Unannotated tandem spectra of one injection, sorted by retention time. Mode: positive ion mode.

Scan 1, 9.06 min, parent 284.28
[60.59, 1%] [77.96, 1%] [100.28, 1%] [114.91, 1%] [119.48, 1%]
[123.40, 1%] [125.88, 1%] [131.50, 1%] [138.06, 1%] [144.13, 1%]
[156.60, 1%] [156.99, 1%] [163.03, 1%] [177.17, 1%] [177.65, 1%]
[222.17, 1%] [228.56, 1%] [233.87, 1%] [236.18, 1%] [237.13, 1%]
[241.37, 1%] [241.90, 1%] [242.87, 1%] [246.64, 1%] [246.72, 1%]
[248.91, 1%] [250.17, 1%] [252.66, 1%] [252.86, 1%] [261.89, 1%]
[266.29, 1%] [268.30, 1%] [276.26, 1%] [280.11, 1%] [284.21, 1%]
[284.30, 100%]

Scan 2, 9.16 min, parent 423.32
[88.54, 6%] [175.31, 6%] [216.92, 6%] [220.93, 7%] [237.14, 6%]
[238.78, 6%] [261.99, 10%] [284.87, 6%] [288.92, 6%] [300.28, 7%]
[336.86, 8%] [402.49, 6%] [420.01, 6%] [421.24, 8%] [423.34, 100%]

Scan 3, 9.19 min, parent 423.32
[90.98, 4%] [109.10, 5%] [156.14, 5%] [158.97, 4%] [172.17, 4%]
[190.48, 4%] [195.13, 4%] [216.92, 4%] [220.94, 4%] [224.75, 4%]
[226.95, 4%] [226.97, 5%] [240.91, 4%] [285.19, 6%] [288.85, 4%]
[288.92, 38%] [289.17, 4%] [289.93, 5%] [290.25, 5%] [302.94, 6%]
[305.64, 6%] [306.87, 4%] [308.91, 4%] [310.91, 4%] [331.22, 4%]
[354.23, 4%] [365.88, 5%] [385.17, 6%] [387.27, 4%] [387.94, 4%]
[388.34, 4%] [421.30, 4%] [423.19, 5%] [423.34, 100%] [423.39, 9%]
[423.45, 4%]

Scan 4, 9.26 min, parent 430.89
[61.89, 6%] [71.86, 6%] [88.03, 8%] [90.98, 7%] [100.59, 7%]
[108.71, 7%] [124.03, 7%] [158.96, 22%] [164.50, 8%] [225.63, 7%]
[226.95, 100%] [227.96, 13%] [228.11, 8%] [228.95, 7%] [272.87, 8%]
[291.20, 6%] [291.93, 8%] [292.91, 8%] [293.22, 6%] [294.95, 6%]
[296.87, 7%] [315.86, 6%] [319.27, 7%] [332.23, 7%] [353.31, 6%]
[371.17, 7%] [380.72, 7%] [382.84, 7%] [387.85, 8%] [418.26, 8%]
[428.30, 8%] [428.35, 12%] [429.31, 22%] [430.80, 6%] [430.91, 7%]
[431.28, 6%]

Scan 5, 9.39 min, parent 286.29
[99.09, 3%] [107.01, 3%] [141.10, 3%] [141.52, 2%] [146.97, 3%]
[151.25, 3%] [158.98, 2%] [210.88, 3%] [213.72, 4%] [216.92, 5%]
[216.98, 3%] [217.08, 3%] [217.88, 3%] [218.92, 3%] [220.94, 8%]
[238.95, 2%] [246.88, 2%] [247.91, 3%] [257.16, 3%] [268.30, 2%]
[268.38, 2%] [281.61, 3%] [284.30, 13%] [286.31, 100%]

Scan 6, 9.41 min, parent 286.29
[87.34, 3%] [90.98, 3%] [92.97, 3%] [104.70, 3%] [111.12, 2%]
[113.13, 3%] [126.83, 3%] [131.68, 3%] [135.12, 3%] [141.16, 3%]
[157.09, 2%] [159.62, 2%] [171.10, 3%] [172.12, 3%] [173.13, 3%]
[216.77, 3%] [220.93, 7%] [222.92, 3%] [228.59, 3%] [242.67, 4%]
[243.14, 3%] [246.96, 4%] [254.15, 4%] [255.13, 3%] [255.84, 3%]
[263.89, 3%] [265.64, 4%] [268.31, 2%] [269.30, 3%] [273.33, 3%]
[284.14, 3%] [284.29, 11%] [286.13, 4%] [286.17, 3%] [286.25, 3%]
[286.31, 100%]

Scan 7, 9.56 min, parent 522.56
[108.70, 3%] [119.35, 3%] [121.97, 2%] [134.88, 2%] [137.02, 2%]
[188.06, 2%] [194.92, 2%] [224.07, 2%] [225.07, 2%] [226.95, 3%]
[245.00, 2%] [250.89, 3%] [270.31, 2%] [284.17, 2%] [288.92, 3%]
[320.86, 7%] [356.91, 2%] [359.11, 2%] [385.26, 3%] [388.26, 2%]
[388.86, 3%] [393.24, 3%] [407.83, 3%] [431.22, 3%] [431.78, 2%]
[444.10, 3%] [456.21, 2%] [456.83, 2%] [460.61, 3%] [488.33, 2%]
[490.39, 3%] [498.92, 3%] [520.56, 3%] [520.59, 4%] [520.84, 2%]
[522.60, 100%]

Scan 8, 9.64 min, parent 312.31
[85.68, 3%] [89.92, 5%] [137.25, 4%] [154.63, 4%] [164.11, 4%]
[180.52, 4%] [213.21, 4%] [235.13, 4%] [243.94, 4%] [249.21, 4%]
[250.93, 4%] [270.29, 4%] [271.14, 4%] [273.91, 4%] [310.32, 12%]
[312.14, 4%] [312.27, 5%] [312.33, 100%] [312.37, 7%] [312.48, 4%]

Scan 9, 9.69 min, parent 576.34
[158.85, 6%] [171.38, 5%] [210.12, 6%] [226.95, 13%] [238.91, 7%]
[245.08, 5%] [263.14, 5%] [264.11, 5%] [277.17, 5%] [294.93, 5%]
[351.29, 5%] [357.10, 7%] [362.92, 5%] [371.17, 5%] [377.20, 6%]
[386.83, 5%] [406.94, 5%] [421.06, 5%] [450.28, 7%] [463.25, 6%]
[506.86, 5%] [510.85, 6%] [534.86, 5%] [550.73, 5%] [561.11, 6%]
[565.41, 6%] [565.90, 8%] [567.24, 6%] [572.57, 6%] [573.40, 9%]
[573.90, 13%] [574.30, 5%] [574.34, 5%] [574.40, 9%] [576.03, 6%]
[576.38, 100%]

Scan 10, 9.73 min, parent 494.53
[226.96, 2%] [242.28, 1%] [270.32, 1%] [284.75, 1%] [288.92, 2%]
[356.91, 1%] [362.27, 1%] [425.91, 1%] [446.76, 1%] [471.79, 1%]
[492.38, 1%] [492.56, 1%] [494.57, 100%] [494.75, 1%] [494.81, 1%]

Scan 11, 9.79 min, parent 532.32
[64.10, 6%] [90.99, 5%] [130.97, 6%] [166.09, 6%] [226.95, 17%]
[263.13, 4%] [296.87, 5%] [308.89, 5%] [362.93, 7%] [382.84, 4%]
[385.84, 5%] [402.29, 5%] [415.24, 4%] [420.80, 5%] [428.91, 5%]
[451.79, 5%] [457.33, 5%] [465.38, 5%] [467.30, 5%] [469.81, 6%]
[490.15, 5%] [490.88, 5%] [496.30, 5%] [496.81, 6%] [497.83, 6%]
[521.36, 12%] [522.38, 5%] [529.24, 6%] [529.33, 6%] [529.37, 6%]
[529.41, 5%] [529.54, 5%] [530.38, 7%] [530.46, 5%] [530.53, 5%]
[532.36, 100%]

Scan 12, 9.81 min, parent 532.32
[111.17, 4%] [158.98, 3%] [175.13, 4%] [216.70, 4%] [226.95, 13%]
[227.95, 3%] [232.13, 3%] [235.15, 4%] [263.12, 5%] [274.78, 4%]
[289.23, 3%] [297.17, 4%] [329.80, 4%] [349.98, 5%] [395.24, 5%]
[395.89, 5%] [396.22, 3%] [399.81, 3%] [408.93, 4%] [457.49, 4%]
[473.80, 4%] [475.34, 3%] [489.06, 4%] [513.14, 4%] [521.37, 4%]
[521.87, 4%] [522.37, 3%] [528.56, 5%] [529.37, 9%] [529.88, 7%]
[530.34, 3%] [530.38, 6%] [530.54, 4%] [530.69, 4%] [532.36, 100%]

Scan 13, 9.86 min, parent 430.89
[56.63, 4%] [78.52, 6%] [98.05, 4%] [131.03, 7%] [131.63, 4%]
[135.05, 5%] [158.07, 4%] [158.97, 23%] [159.97, 6%] [160.63, 6%]
[184.89, 4%] [214.04, 5%] [226.95, 100%] [226.99, 5%] [227.96, 6%]
[228.91, 6%] [252.87, 4%] [263.00, 4%] [267.09, 5%] [290.92, 4%]
[292.99, 6%] [294.94, 8%] [318.87, 5%] [320.86, 7%] [331.93, 5%]
[345.10, 5%] [371.80, 4%] [386.84, 5%] [391.30, 4%] [393.81, 4%]
[410.45, 6%] [428.31, 3%] [428.35, 6%] [429.16, 4%] [429.29, 4%]
[431.22, 5%]

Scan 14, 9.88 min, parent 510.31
[90.98, 3%] [158.97, 4%] [188.93, 4%] [226.95, 3%] [231.14, 3%]
[240.17, 3%] [242.93, 4%] [243.67, 3%] [254.28, 3%] [298.17, 3%]
[304.90, 3%] [306.90, 5%] [364.35, 3%] [373.21, 3%] [381.81, 3%]
[412.91, 3%] [425.13, 3%] [439.14, 4%] [442.87, 4%] [447.89, 3%]
[453.77, 3%] [468.95, 4%] [471.79, 4%] [481.28, 3%] [489.81, 3%]
[492.51, 3%] [499.22, 3%] [504.30, 3%] [505.81, 3%] [507.33, 5%]
[507.87, 3%] [508.31, 3%] [508.58, 18%] [510.34, 100%] [510.56, 6%]
[510.67, 3%]

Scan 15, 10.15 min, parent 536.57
[162.94, 8%] [209.79, 6%] [265.86, 9%] [284.10, 9%] [284.30, 15%]
[290.81, 7%] [314.94, 7%] [331.96, 10%] [336.82, 9%] [371.16, 5%]
[403.84, 7%] [453.78, 8%] [471.83, 7%] [495.30, 100%] [496.30, 35%]
[497.29, 6%] [498.31, 7%] [514.31, 7%] [533.82, 10%] [533.86, 7%]
[534.58, 8%] [536.43, 6%] [536.61, 12%]

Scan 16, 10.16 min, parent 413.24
[122.12, 3%] [134.60, 3%] [156.27, 3%] [175.16, 4%] [208.95, 3%]
[216.46, 3%] [218.91, 3%] [226.95, 5%] [242.93, 3%] [258.12, 3%]
[260.03, 3%] [276.93, 3%] [293.39, 3%] [301.14, 11%] [301.21, 3%]
[302.14, 3%] [305.64, 3%] [313.26, 3%] [319.10, 3%] [322.86, 3%]
[343.13, 3%] [350.26, 3%] [368.55, 3%] [371.16, 6%] [372.17, 4%]
[380.34, 3%] [381.73, 3%] [391.76, 3%] [402.07, 3%] [409.36, 3%]
[410.47, 20%] [411.31, 6%] [411.37, 3%] [411.47, 21%] [413.22, 4%]
[413.27, 100%]

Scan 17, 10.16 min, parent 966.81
[113.13, 5%] [128.04, 3%] [175.03, 4%] [203.72, 4%] [226.95, 5%]
[227.95, 4%] [229.53, 3%] [257.10, 4%] [294.94, 5%] [332.52, 3%]
[335.52, 4%] [358.13, 3%] [362.62, 4%] [362.94, 4%] [391.85, 3%]
[413.27, 5%] [425.14, 4%] [454.79, 4%] [465.98, 3%] [488.09, 5%]
[490.51, 3%] [493.88, 4%] [494.04, 3%] [494.36, 4%] [494.56, 100%]
[494.73, 4%] [495.30, 16%] [495.57, 30%] [496.31, 8%] [496.57, 13%]
[497.58, 4%] [499.34, 3%] [548.25, 4%] [663.77, 4%] [872.82, 4%]
[966.89, 9%]

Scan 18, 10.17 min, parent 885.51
[68.65, 3%] [121.10, 4%] [144.76, 4%] [207.39, 4%] [214.51, 3%]
[226.95, 7%] [294.20, 4%] [321.31, 3%] [329.81, 4%] [335.54, 4%]
[410.47, 6%] [413.27, 47%] [414.18, 3%] [414.27, 9%] [416.26, 3%]
[480.36, 3%] [494.35, 4%] [494.57, 100%] [495.30, 81%] [495.40, 5%]
[495.57, 44%] [496.30, 27%] [496.43, 3%] [496.57, 12%] [497.31, 9%]
[497.58, 3%] [513.31, 4%] [537.34, 4%] [719.84, 3%] [807.77, 4%]
[819.74, 4%] [821.21, 4%] [823.59, 3%] [856.77, 4%] [881.79, 4%]
[885.58, 23%]

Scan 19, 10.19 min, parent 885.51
[226.95, 5%] [413.27, 19%] [414.28, 4%] [430.92, 3%] [494.57, 100%]
[495.30, 46%] [495.57, 47%] [496.30, 18%] [496.58, 7%] [497.31, 3%]
[885.57, 4%]

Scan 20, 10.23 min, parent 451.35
[90.98, 2%] [92.99, 2%] [137.14, 2%] [171.10, 3%] [184.91, 3%]
[225.91, 3%] [226.95, 2%] [230.98, 2%] [243.95, 3%] [244.91, 2%]
[261.04, 3%] [282.90, 2%] [301.14, 3%] [315.03, 2%] [317.90, 2%]
[320.85, 2%] [371.16, 2%] [372.18, 2%] [381.30, 2%] [385.17, 2%]
[389.27, 2%] [395.03, 2%] [410.81, 2%] [413.27, 19%] [414.28, 3%]
[443.33, 2%] [448.95, 2%] [449.56, 2%] [451.26, 2%] [451.38, 100%]
[451.47, 2%]

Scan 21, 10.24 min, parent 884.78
[158.96, 6%] [171.69, 7%] [226.95, 12%] [280.11, 7%] [336.82, 5%]
[336.92, 7%] [362.93, 6%] [365.17, 6%] [410.33, 6%] [410.46, 7%]
[413.04, 10%] [413.88, 5%] [430.92, 9%] [451.39, 6%] [453.38, 6%]
[493.51, 6%] [494.45, 9%] [494.57, 100%] [494.63, 6%] [494.77, 7%]
[495.30, 18%] [495.57, 36%] [495.64, 5%] [496.30, 6%] [496.45, 7%]
[496.58, 15%] [502.88, 6%] [512.30, 7%] [566.89, 8%] [592.82, 5%]
[640.13, 6%] [661.81, 7%] [717.33, 5%] [770.85, 6%] [821.60, 6%]
[881.58, 7%]

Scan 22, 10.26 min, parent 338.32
[75.79, 3%] [89.04, 2%] [96.23, 2%] [97.10, 3%] [111.08, 6%]
[111.12, 3%] [112.54, 2%] [114.09, 3%] [125.13, 2%] [135.12, 2%]
[139.12, 3%] [139.15, 3%] [143.12, 3%] [149.13, 3%] [153.12, 3%]
[156.13, 3%] [156.96, 3%] [164.14, 3%] [165.16, 3%] [167.14, 2%]
[171.16, 2%] [184.89, 3%] [192.18, 3%] [204.20, 2%] [209.95, 2%]
[254.25, 5%] [267.31, 3%] [279.29, 3%] [296.29, 3%] [303.31, 7%]
[304.64, 3%] [321.28, 3%] [321.32, 13%] [322.32, 4%] [338.34, 100%]
[338.40, 3%]

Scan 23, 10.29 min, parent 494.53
[61.19, 1%] [142.10, 1%] [157.08, 1%] [158.96, 1%] [226.95, 4%]
[237.22, 1%] [240.27, 1%] [242.28, 3%] [243.29, 1%] [270.31, 2%]
[277.95, 1%] [288.92, 1%] [319.79, 1%] [348.86, 1%] [360.32, 1%]
[362.33, 1%] [362.93, 1%] [381.76, 1%] [391.79, 1%] [399.72, 1%]
[404.37, 1%] [424.98, 1%] [426.45, 1%] [429.36, 1%] [430.91, 1%]
[436.21, 1%] [453.78, 1%] [455.18, 1%] [455.77, 1%] [485.92, 1%]
[490.31, 1%] [492.31, 1%] [492.41, 1%] [494.57, 100%] [494.71, 1%]
[494.77, 1%]

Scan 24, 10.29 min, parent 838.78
[121.49, 9%] [158.96, 33%] [207.10, 9%] [210.70, 10%] [216.93, 9%]
[226.95, 100%] [288.92, 10%] [294.93, 10%] [295.95, 9%] [296.93, 10%]
[309.17, 9%] [318.16, 10%] [347.20, 10%] [362.91, 13%] [362.94, 16%]
[404.92, 9%] [413.28, 10%] [422.88, 10%] [430.92, 36%] [451.39, 10%]
[452.40, 11%] [496.19, 9%] [498.90, 13%] [502.50, 9%] [556.23, 12%]
[566.88, 21%] [634.88, 17%] [635.89, 9%] [702.71, 12%] [702.87, 24%]
[739.78, 9%] [766.89, 9%] [768.74, 10%] [770.86, 12%] [838.47, 13%]
[838.88, 15%]

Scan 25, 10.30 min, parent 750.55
[114.16, 6%] [158.96, 6%] [218.93, 8%] [226.70, 6%] [226.95, 10%]
[240.90, 5%] [254.88, 7%] [260.98, 6%] [277.18, 5%] [298.58, 6%]
[301.14, 34%] [319.18, 6%] [342.32, 7%] [353.82, 6%] [360.33, 17%]
[361.25, 5%] [367.18, 6%] [372.99, 7%] [413.27, 100%] [414.27, 50%]
[415.27, 10%] [416.65, 6%] [426.91, 6%] [429.50, 5%] [432.29, 6%]
[457.86, 6%] [468.78, 6%] [494.57, 5%] [542.96, 6%] [634.88, 6%]
[685.44, 6%] [709.38, 33%] [710.39, 15%] [711.38, 18%] [712.39, 7%]
[747.77, 5%]

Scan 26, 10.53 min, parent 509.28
[158.97, 6%] [171.89, 7%] [184.89, 7%] [189.02, 9%] [190.87, 7%]
[216.93, 7%] [226.96, 10%] [234.29, 9%] [239.92, 8%] [251.88, 9%]
[266.00, 8%] [290.86, 8%] [299.92, 8%] [304.90, 9%] [306.90, 7%]
[307.89, 7%] [308.89, 8%] [314.25, 10%] [321.81, 9%] [338.68, 7%]
[360.50, 8%] [368.51, 9%] [371.16, 6%] [401.30, 9%] [439.15, 6%]
[446.77, 7%] [456.87, 9%] [487.31, 11%] [488.09, 7%] [488.55, 7%]
[506.57, 5%] [507.30, 11%] [507.41, 7%] [507.45, 14%] [509.31, 100%]
[509.58, 50%]

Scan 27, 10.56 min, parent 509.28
[135.00, 5%] [155.94, 6%] [174.95, 5%] [181.05, 6%] [226.95, 21%]
[227.95, 5%] [240.27, 5%] [243.94, 5%] [256.26, 6%] [271.24, 5%]
[299.31, 7%] [305.59, 5%] [305.92, 5%] [306.85, 7%] [306.89, 7%]
[308.89, 8%] [333.16, 6%] [339.54, 6%] [371.15, 7%] [373.17, 5%]
[414.76, 6%] [421.81, 5%] [428.88, 5%] [439.15, 6%] [440.99, 6%]
[449.80, 5%] [453.78, 5%] [454.36, 6%] [485.32, 6%] [495.41, 6%]
[507.30, 6%] [507.53, 8%] [507.57, 8%] [509.26, 7%] [509.32, 100%]
[509.59, 42%]

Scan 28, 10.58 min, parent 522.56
[52.88, 1%] [135.00, 1%] [164.59, 1%] [182.90, 1%] [184.88, 3%]
[211.12, 1%] [216.92, 1%] [217.07, 1%] [226.97, 1%] [252.88, 3%]
[270.32, 2%] [320.87, 3%] [321.43, 1%] [321.87, 1%] [358.96, 2%]
[377.65, 1%] [387.03, 1%] [388.85, 3%] [389.85, 1%] [396.04, 1%]
[397.90, 1%] [400.96, 1%] [413.27, 1%] [451.38, 2%] [456.83, 3%]
[458.16, 1%] [474.28, 1%] [481.35, 1%] [488.84, 2%] [515.34, 1%]
[519.83, 1%] [520.25, 1%] [520.29, 2%] [520.58, 6%] [522.60, 100%]
[522.73, 1%]

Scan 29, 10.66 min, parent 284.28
[57.32, 6%] [94.40, 5%] [97.23, 6%] [103.09, 6%] [113.10, 5%]
[120.99, 5%] [151.25, 6%] [158.97, 6%] [160.17, 6%] [167.07, 5%]
[168.14, 5%] [185.96, 5%] [194.86, 4%] [218.12, 6%] [244.26, 6%]
[266.30, 5%] [282.20, 8%] [282.27, 6%] [284.08, 4%] [284.30, 100%]

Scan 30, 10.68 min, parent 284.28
[49.31, 2%] [67.87, 2%] [74.01, 2%] [99.25, 2%] [119.88, 2%]
[137.14, 2%] [137.51, 2%] [138.31, 2%] [141.13, 2%] [157.53, 2%]
[163.20, 2%] [177.44, 2%] [185.12, 1%] [195.87, 2%] [197.02, 2%]
[213.66, 2%] [216.93, 2%] [220.45, 2%] [222.91, 2%] [223.66, 2%]
[236.09, 2%] [237.19, 2%] [243.54, 2%] [243.89, 2%] [247.24, 2%]
[248.17, 2%] [249.18, 2%] [249.67, 2%] [264.81, 2%] [266.28, 2%]
[270.12, 2%] [277.97, 2%] [281.30, 2%] [282.28, 2%] [284.24, 2%]
[284.30, 100%]

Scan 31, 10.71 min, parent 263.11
[57.38, 5%] [71.44, 5%] [84.85, 7%] [101.14, 5%] [107.96, 6%]
[129.99, 7%] [171.53, 5%] [182.89, 6%] [189.77, 6%] [203.90, 5%]
[208.56, 6%] [220.93, 5%] [224.11, 5%] [233.14, 5%] [236.45, 6%]
[239.84, 5%] [241.04, 5%] [242.21, 5%] [242.86, 6%] [253.17, 6%]
[261.02, 5%] [261.13, 85%] [261.19, 6%] [261.56, 5%] [263.09, 7%]
[263.13, 100%] [263.16, 18%] [263.20, 7%] [263.24, 6%]

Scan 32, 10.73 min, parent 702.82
[127.18, 8%] [133.08, 8%] [145.24, 12%] [158.97, 45%] [226.95, 100%]
[227.96, 18%] [228.96, 8%] [230.53, 8%] [246.55, 7%] [272.41, 11%]
[294.94, 15%] [301.18, 10%] [349.25, 7%] [358.35, 9%] [362.93, 31%]
[402.87, 7%] [417.43, 8%] [430.92, 70%] [431.91, 11%] [434.88, 13%]
[498.90, 24%] [509.12, 7%] [566.90, 12%] [568.96, 11%] [570.86, 7%]
[634.88, 5%] [660.93, 9%] [663.47, 9%] [672.42, 7%] [699.48, 11%]
[699.71, 7%] [702.44, 7%] [702.56, 10%]

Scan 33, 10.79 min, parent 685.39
[158.97, 20%] [220.93, 9%] [226.95, 23%] [243.16, 8%] [243.94, 8%]
[269.96, 9%] [270.98, 8%] [308.90, 8%] [330.18, 7%] [344.88, 7%]
[352.91, 12%] [362.93, 11%] [420.68, 7%] [430.91, 8%] [443.20, 7%]
[444.81, 9%] [464.20, 9%] [498.90, 7%] [534.88, 8%] [546.12, 8%]
[551.14, 8%] [682.99, 8%] [683.68, 8%] [685.31, 11%] [685.44, 100%]
[685.58, 5%]

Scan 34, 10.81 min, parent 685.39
[103.38, 7%] [118.97, 7%] [145.11, 7%] [158.96, 7%] [184.89, 8%]
[221.11, 6%] [226.95, 12%] [227.95, 8%] [243.94, 7%] [258.09, 7%]
[281.05, 6%] [294.93, 9%] [308.89, 6%] [332.85, 7%] [362.91, 11%]
[379.91, 9%] [430.92, 6%] [468.20, 7%] [485.19, 6%] [494.57, 6%]
[496.26, 7%] [498.90, 8%] [532.28, 6%] [533.48, 6%] [538.82, 6%]
[546.14, 9%] [553.33, 6%] [556.45, 6%] [564.68, 8%] [566.89, 6%]
[573.74, 7%] [630.54, 6%] [650.39, 7%] [682.72, 7%] [685.43, 100%]
[685.66, 6%]

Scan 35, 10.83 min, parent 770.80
[61.32, 6%] [73.37, 6%] [113.20, 6%] [118.79, 6%] [148.96, 6%]
[149.14, 5%] [154.45, 5%] [158.97, 14%] [226.95, 84%] [227.96, 8%]
[228.95, 9%] [330.24, 5%] [337.53, 7%] [352.91, 7%] [362.93, 57%]
[364.93, 7%] [430.91, 100%] [431.92, 7%] [432.85, 7%] [437.20, 5%]
[498.90, 84%] [499.91, 7%] [538.29, 5%] [566.89, 52%] [567.90, 10%]
[599.33, 6%] [616.77, 6%] [634.88, 32%] [635.89, 8%] [636.87, 6%]
[696.26, 6%] [701.35, 7%] [702.87, 18%] [728.94, 6%] [768.32, 6%]
[770.85, 13%]

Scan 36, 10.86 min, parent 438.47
[100.08, 2%] [107.96, 2%] [192.97, 2%] [201.60, 2%] [242.28, 2%]
[242.93, 2%] [252.87, 2%] [254.87, 2%] [257.84, 2%] [282.12, 2%]
[298.60, 2%] [301.18, 3%] [303.19, 2%] [312.63, 2%] [336.93, 2%]
[337.74, 2%] [343.11, 2%] [354.24, 2%] [360.26, 2%] [362.93, 2%]
[369.20, 2%] [371.17, 2%] [371.22, 2%] [372.16, 2%] [377.35, 2%]
[385.40, 2%] [389.17, 2%] [414.31, 2%] [421.28, 2%] [424.71, 2%]
[436.06, 4%] [436.34, 2%] [436.50, 2%] [438.25, 2%] [438.29, 2%]
[438.50, 100%]

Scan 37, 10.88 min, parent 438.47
[49.13, 4%] [195.12, 3%] [217.11, 4%] [234.90, 3%] [243.29, 4%]
[249.10, 3%] [251.12, 3%] [257.86, 3%] [271.32, 4%] [283.79, 4%]
[284.86, 3%] [339.47, 3%] [371.16, 9%] [372.17, 4%] [383.25, 4%]
[398.87, 3%] [399.24, 4%] [418.36, 3%] [436.22, 5%] [438.22, 4%]
[438.25, 3%] [438.28, 3%] [438.50, 100%]

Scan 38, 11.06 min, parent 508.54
[64.11, 8%] [135.00, 6%] [140.96, 7%] [148.52, 8%] [200.95, 7%]
[226.96, 7%] [264.80, 8%] [270.32, 7%] [277.22, 8%] [306.89, 6%]
[336.82, 9%] [345.52, 7%] [346.61, 10%] [352.79, 6%] [371.17, 12%]
[371.41, 9%] [379.51, 8%] [384.67, 6%] [389.19, 6%] [414.79, 7%]
[439.15, 6%] [451.79, 5%] [464.52, 4%] [505.33, 6%] [505.50, 6%]
[505.54, 6%] [506.33, 8%] [506.55, 6%] [508.58, 100%] [508.66, 6%]

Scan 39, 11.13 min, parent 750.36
[158.96, 6%] [226.95, 11%] [298.97, 3%] [345.92, 3%] [352.81, 3%]
[362.92, 5%] [431.02, 3%] [447.96, 4%] [465.22, 3%] [599.26, 3%]
[653.31, 4%] [693.35, 7%] [694.34, 4%] [709.03, 3%] [709.38, 100%]
[709.51, 3%] [710.38, 46%] [711.38, 43%] [712.38, 20%] [713.37, 4%]
[746.85, 4%] [747.86, 7%] [750.42, 4%] [750.53, 4%]

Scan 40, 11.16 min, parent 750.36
[216.92, 3%] [226.95, 8%] [243.94, 3%] [571.31, 3%] [628.89, 3%]
[653.31, 5%] [682.73, 3%] [685.42, 4%] [693.34, 9%] [694.35, 4%]
[695.35, 6%] [706.15, 3%] [709.38, 100%] [710.38, 57%] [710.83, 3%]
[711.38, 49%] [712.38, 30%] [713.38, 10%] [746.83, 4%] [747.85, 7%]

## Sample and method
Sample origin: Cyanobacteria
Acquired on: maXis
Preparation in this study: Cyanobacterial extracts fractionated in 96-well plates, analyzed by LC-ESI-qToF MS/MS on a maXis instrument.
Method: LC-ESI-qToF MS/MS, maXis
Data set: Cyanobacteria
